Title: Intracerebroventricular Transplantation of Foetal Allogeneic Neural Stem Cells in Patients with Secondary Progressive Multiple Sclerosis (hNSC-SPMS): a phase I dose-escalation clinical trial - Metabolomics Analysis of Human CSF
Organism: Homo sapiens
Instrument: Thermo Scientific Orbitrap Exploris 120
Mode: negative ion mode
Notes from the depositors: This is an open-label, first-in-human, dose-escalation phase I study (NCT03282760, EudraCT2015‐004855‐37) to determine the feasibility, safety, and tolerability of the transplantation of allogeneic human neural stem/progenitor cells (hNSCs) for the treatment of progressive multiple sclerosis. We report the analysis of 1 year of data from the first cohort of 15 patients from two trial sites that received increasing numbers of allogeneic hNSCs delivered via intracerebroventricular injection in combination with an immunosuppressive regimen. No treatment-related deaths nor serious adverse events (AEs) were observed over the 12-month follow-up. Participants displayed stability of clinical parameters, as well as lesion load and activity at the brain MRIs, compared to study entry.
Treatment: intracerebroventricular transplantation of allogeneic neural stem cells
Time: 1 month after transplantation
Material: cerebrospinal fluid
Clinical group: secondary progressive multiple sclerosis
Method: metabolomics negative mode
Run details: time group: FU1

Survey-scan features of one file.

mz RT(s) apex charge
896.1548 135 4.1e5 1
127.0397 135 3.8e5 -
330.0724 135 3.6e5 -
391.0732 135 3.4e5 -
225.1496 135 3.4e5 -
821.1163 135 2.3e5 1
171.1027 135 2.0e5 -
166.9937 135 1.7e5 -
701.5940 135 1.5e5 -
501.4163 135 1.4e5 -
450.0611 135 1.1e5 -
217.8540 135 1.0e5 -
525.0410 135 9.4e4 -
941.1612 135 8.4e4 -
115.0037 135 6.2e4 -
243.1966 135 4.3e5 -
805.1041 135 3.2e5 -
366.2684 135 3.0e5 -
389.0401 135 2.8e5 -
593.3731 135 2.4e5 -
87.0088 135 1.7e5 -
577.0493 135 1.6e5 -
403.2703 135 1.2e5 -
795.1651 135 1.1e5 -
173.0251 135 1.3e6 -
301.0410 135 1.2e6 -
379.2157 135 8.7e5 -
645.1305 135 3.8e5 -
317.0553 136 1.3e6 -
485.0199 136 8.8e5 -
127.0013 136 7.9e5 -
930.1333 136 6.8e5 -
80.9169 136 6.6e5 -
929.1332 136 6.5e5 -
619.2832 136 4.5e5 -
465.3074 136 3.0e5 -
225.0619 136 3.0e5 -
875.4933 136 2.9e5 -
433.0663 136 1.1e6 -
931.1302 136 8.5e5 1
528.0702 136 5.3e5 -
120.0316 136 4.5e5 -
511.3589 136 4.4e5 -
302.9850 136 4.1e5 -
409.1358 136 3.8e5 -
125.9002 136 3.3e5 -
893.1562 136 1.4e6 1
253.1422 136 7.7e5 -
803.1057 136 6.4e5 -
511.0795 136 4.0e5 -
136.8631 136 3.9e5 -
805.5785 136 3.2e5 -
874.4906 136 2.8e5 -
103.0401 136 2.5e5 -
575.0702 136 2.3e5 -
869.6105 137 1.7e5 -
226.9869 137 8.3e5 -
453.0911 137 9.4e5 -
743.1390 137 9.1e5 1
479.1084 137 7.8e5 -
507.0124 137 7.5e5 -
471.0795 137 6.5e5 -
581.1041 137 5.8e5 -
509.0095 137 5.5e5 -
503.0693 137 5.2e5 -
493.1238 137 3.1e5 -
242.0560 137 2.6e5 -
581.0496 137 2.5e5 -
594.3752 137 1.4e5 -
112.9865 137 1.4e6 -
505.0515 137 4.6e5 -
378.2939 137 1.4e5 -
419.0507 138 1.2e6 -
523.0621 138 5.7e5 -
271.2278 138 4.5e5 -
227.0220 138 3.8e5 -
311.0629 138 3.2e5 -
596.1020 138 3.1e5 -
305.0312 138 2.7e5 -
597.0993 138 2.0e5 -
793.5346 138 1.6e5 -
819.5505 138 1.2e5 -
141.0169 138 1.2e6 -
282.9950 138 5.5e5 -
242.0385 138 4.7e5 -
126.9050 138 4.4e5 -
301.0058 138 3.4e5 -
291.2002 138 1.4e5 -
226.0071 138 1.2e5 -
223.7983 138 1.2e5 -
357.0138 138 9.2e5 1
356.0843 138 7.6e5 -
619.2831 138 6.4e5 1
526.0909 138 6.3e5 -
367.1253 138 5.4e5 -
167.0201 138 5.1e5 -
89.0420 138 4.9e5 -
269.0339 138 3.9e5 -
125.9003 138 3.7e5 -
376.0741 138 3.5e5 -
